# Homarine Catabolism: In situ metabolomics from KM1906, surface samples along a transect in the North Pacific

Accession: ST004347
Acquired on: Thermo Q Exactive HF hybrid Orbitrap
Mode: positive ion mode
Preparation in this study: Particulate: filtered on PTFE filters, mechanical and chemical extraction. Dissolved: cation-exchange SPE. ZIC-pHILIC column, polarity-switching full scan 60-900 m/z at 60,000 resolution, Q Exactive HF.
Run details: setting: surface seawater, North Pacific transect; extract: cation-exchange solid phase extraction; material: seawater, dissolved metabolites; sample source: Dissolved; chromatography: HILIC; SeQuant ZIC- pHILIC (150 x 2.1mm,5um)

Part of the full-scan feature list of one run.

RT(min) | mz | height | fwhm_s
0.08 | 213.279 | 1.2e5 | 6
0.08 | 99.056 | 9.8e4 | 5
0.08 | 84.045 | 7.7e4 | 6
0.08 | 108.045 | 7.5e4 | 5
0.11 | 227.359 | 1.3e5 | 4
0.11 | 400.888 | 1.0e5 | 10
0.11 | 127.087 | 8.5e4 | 4
0.11 | 123.954 | 7.6e4 | 7
0.11 | 68.050 | 7.0e4 | 8
0.12 | 144.928 | 9.6e4 | 3
0.12 | 88.096 | 6.6e4 | 10
0.12 | 122.060 | 6.2e4 | 14
0.12 | 95.019 | 5.7e4 | 22
0.12 | 136.076 | 4.7e4 | 18
0.12 | 128.071 | 3.4e4 | 5
0.12 | 142.159 | 3.1e4 | 6
0.14 | 110.072 | 4.6e4 | 6
0.14 | 131.978 | 3.9e4 | 6
0.17 | 257.153 | 9.9e4 | 26
0.17 | 408.146 | 5.8e4 | 6
0.17 | 195.088 | 4.2e4 | 28
0.17 | 173.117 | 3.5e4 | 7
0.17 | 423.157 | 2.6e4 | 4
0.18 | 136.022 | 1.1e5 | 53
0.18 | 354.099 | 4.1e4 | 26
0.18 | 228.232 | 3.9e4 | 20
0.18 | 329.280 | 3.4e4 | 85
0.18 | 436.177 | 3.3e4 | 6
0.18 | 208.191 | 3.0e4 | 15
0.18 | 427.141 | 2.9e4 | 7
0.18 | 199.054 | 2.6e4 | 17
0.20 | 108.081 | 1.2e5 | 30
0.20 | 141.113 | 7.3e4 | 11
0.20 | 708.512 | 4.1e4 | 67
0.20 | 289.249 | 3.1e4 | 22
0.20 | 97.078 | 2.5e4 | 12
0.20 | 382.083 | 2.3e4 | 43
0.20 | 242.223 | 2.3e4 | 6
0.21 | 211.108 | 2.9e4 | 26
0.21 | 319.055 | 2.9e4 | 22
0.21 | 104.107 | 2.5e4 | 9
0.21 | 101.080 | 2.3e4 | 28
0.21 | 191.111 | 2.1e4 | 23
0.21 | 169.170 | 2.1e4 | 13
0.21 | 121.101 | 2.0e4 | 7
0.21 | 344.299 | 1.8e4 | 7
0.23 | 158.094 | 2.9e4 | 8
0.23 | 356.280 | 2.8e4 | 25
0.23 | 428.276 | 2.6e4 | 11
0.23 | 297.041 | 2.3e4 | 9
0.23 | 153.128 | 1.9e4 | 29
0.23 | 306.181 | 1.7e4 | 23
0.24 | 130.065 | 4.1e4 | 13
0.24 | 388.212 | 3.4e4 | 18
0.24 | 147.959 | 2.0e4 | 7
0.26 | 285.200 | 9.1e4 | 55
0.26 | 358.201 | 5.3e4 | 90
0.26 | 158.097 | 3.6e4 | 21
0.26 | 105.045 | 3.3e4 | 9
0.26 | 144.081 | 2.9e4 | 21
0.26 | 196.080 | 2.7e4 | 12
0.26 | 120.081 | 2.3e4 | 17
0.26 | 156.991 | 2.1e4 | 81
0.26 | 288.253 | 2.0e4 | 39
0.26 | 371.327 | 1.9e4 | 24
0.28 | 358.234 | 3.0e4 | 21
0.28 | 136.112 | 2.9e4 | 25
0.28 | 186.149 | 2.2e4 | 5
0.28 | 144.102 | 2.1e4 | 12
0.28 | 111.081 | 1.8e4 | 7
0.28 | 399.395 | 1.8e4 | 55
0.28 | 210.029 | 1.5e4 | 42
0.29 | 186.953 | 3.1e4 | 20
0.29 | 208.935 | 2.2e4 | 19
0.29 | 316.285 | 1.7e4 | 5
0.31 | 149.117 | 4.3e4 | 48
0.31 | 138.091 | 1.7e4 | 14
0.32 | 552.871 | 2.0e4 | 17
0.34 | 436.342 | 5.7e4 | 88
0.34 | 101.071 | 3.2e4 | 69
0.34 | 244.264 | 2.6e4 | 84
0.34 | 73.040 | 2.3e4 | 23
0.35 | 123.056 | 2.1e4 | 20
0.37 | 353.936 | 2.0e4 | 12
0.37 | 310.061 | 1.7e4 | 11
0.38 | 117.066 | 2.0e4 | 10
0.40 | 133.105 | 6.7e4 | 33
0.40 | 261.144 | 2.2e4 | 10
0.40 | 126.066 | 1.9e4 | 55
0.40 | 401.887 | 1.9e4 | 8
0.40 | 231.159 | 1.7e4 | 13
0.42 | 255.075 | 2.9e4 | 70
0.42 | 168.946 | 2.7e4 | 79
0.42 | 227.353 | 2.3e4 | 16
0.42 | 191.128 | 1.9e4 | 39
0.42 | 105.034 | 1.9e4 | 14
0.42 | 154.086 | 1.7e4 | 56
0.43 | 106.053 | 3.2e4 | 79
0.43 | 85.051 | 2.1e4 | 25
0.43 | 359.205 | 1.6e4 | 36
0.43 | 100.040 | 1.6e4 | 36
0.45 | 262.144 | 2.2e4 | 74
0.45 | 143.118 | 1.6e4 | 10
0.46 | 84.058 | 2.5e4 | 18
0.46 | 227.201 | 1.6e4 | 40
0.48 | 184.038 | 2.8e4 | 50
0.48 | 113.071 | 1.5e4 | 9
0.49 | 256.059 | 2.1e4 | 73
0.49 | 111.081 | 1.8e4 | 38
0.53 | 286.117 | 1.1e5 | 75
0.53 | 183.030 | 1.9e4 | 69
0.53 | 437.346 | 1.8e4 | 45
0.53 | 209.013 | 1.7e4 | 13
0.54 | 288.113 | 5.0e4 | 67
0.54 | 139.988 | 4.6e4 | 124
0.54 | 60.058 | 2.0e4 | 54
0.54 | 218.211 | 1.8e4 | 76
0.54 | 166.975 | 1.8e4 | 61
0.54 | 139.076 | 1.6e4 | 20
0.57 | 71.050 | 2.1e4 | 9
0.59 | 262.238 | 1.9e4 | 60
0.59 | 251.223 | 1.5e4 | 20
0.62 | 208.181 | 1.7e4 | 26
0.64 | 339.088 | 2.8e4 | 55
0.64 | 126.075 | 1.9e4 | 77
0.65 | 338.056 | 2.9e4 | 75
0.65 | 151.097 | 2.3e4 | 41
0.65 | 227.346 | 1.9e4 | 14
0.68 | 78.956 | 1.7e4 | 15
0.70 | 84.058 | 3.1e4 | 67
0.70 | 242.223 | 1.8e4 | 43
0.73 | 112.062 | 8.9e4 | 17
0.73 | 134.097 | 2.2e4 | 8
0.73 | 318.300 | 1.9e4 | 48
0.73 | 154.123 | 1.6e4 | 11
0.74 | 157.097 | 1.6e4 | 14
0.74 | 182.118 | 1.6e4 | 21
0.76 | 131.163 | 2.0e4 | 30
0.76 | 106.066 | 1.9e4 | 50
0.78 | 148.035 | 1.6e4 | 14
0.79 | 234.918 | 2.3e4 | 70
0.79 | 319.055 | 2.2e4 | 45
0.79 | 360.181 | 1.9e4 | 72
0.79 | 128.144 | 1.9e4 | 59
0.79 | 139.050 | 1.7e4 | 28
0.79 | 263.042 | 1.6e4 | 17
0.82 | 102.067 | 1.7e4 | 29
0.82 | 306.181 | 1.6e4 | 35
0.84 | 384.359 | 3.3e4 | 72
0.84 | 384.146 | 2.3e4 | 49
0.84 | 71.050 | 1.9e4 | 5
0.86 | 153.102 | 1.6e4 | 6
0.86 | 124.112 | 1.5e4 | 27
0.89 | 209.154 | 1.6e4 | 33
0.89 | 172.133 | 1.6e4 | 8
0.89 | 133.064 | 1.5e4 | 27
0.90 | 138.066 | 2.7e4 | 66
0.90 | 314.148 | 2.2e4 | 82
0.92 | 492.324 | 6.1e4 | 123
0.92 | 287.121 | 1.7e4 | 28
0.93 | 251.991 | 4.3e4 | 88
0.93 | 235.081 | 2.4e4 | 88
0.93 | 420.332 | 1.6e4 | 16
0.93 | 109.065 | 1.6e4 | 19
0.93 | 65.027 | 1.6e4 | 54
0.96 | 478.865 | 2.4e4 | 84
0.98 | 533.281 | 1.7e4 | 10
0.98 | 171.102 | 1.6e4 | 26
0.99 | 150.091 | 1.7e4 | 40
0.99 | 154.134 | 1.5e4 | 50
1.01 | 315.301 | 3.8e4 | 85
1.01 | 243.055 | 3.7e4 | 86
1.01 | 322.910 | 2.0e4 | 40
1.01 | 123.056 | 1.8e4 | 23
1.01 | 251.223 | 1.7e4 | 14
1.01 | 226.211 | 1.7e4 | 4
1.01 | 191.128 | 1.6e4 | 21
1.03 | 141.114 | 7.4e4 | 45
1.03 | 343.154 | 1.8e4 | 39
1.03 | 264.160 | 1.7e4 | 9
1.04 | 474.894 | 2.9e4 | 85
1.04 | 383.114 | 1.9e4 | 79
1.04 | 263.041 | 1.6e4 | 9
1.06 | 171.186 | 2.0e4 | 32
1.08 | 100.040 | 1.5e4 | 38
1.12 | 117.066 | 2.2e4 | 28
1.14 | 223.977 | 4.7e4 | 86
1.14 | 208.127 | 3.8e4 | 88
1.14 | 212.033 | 3.0e4 | 81
1.14 | 401.888 | 2.0e4 | 53
1.17 | 208.181 | 1.6e4 | 10
1.18 | 399.109 | 2.3e4 | 28
1.18 | 437.346 | 1.6e4 | 19
1.20 | 213.064 | 1.7e4 | 45
1.20 | 334.310 | 1.6e4 | 21
1.22 | 216.067 | 1.7e4 | 25
1.22 | 302.306 | 1.6e4 | 39
1.23 | 227.330 | 1.8e4 | 13
1.23 | 246.243 | 1.8e4 | 40
1.23 | 399.394 | 1.7e4 | 9
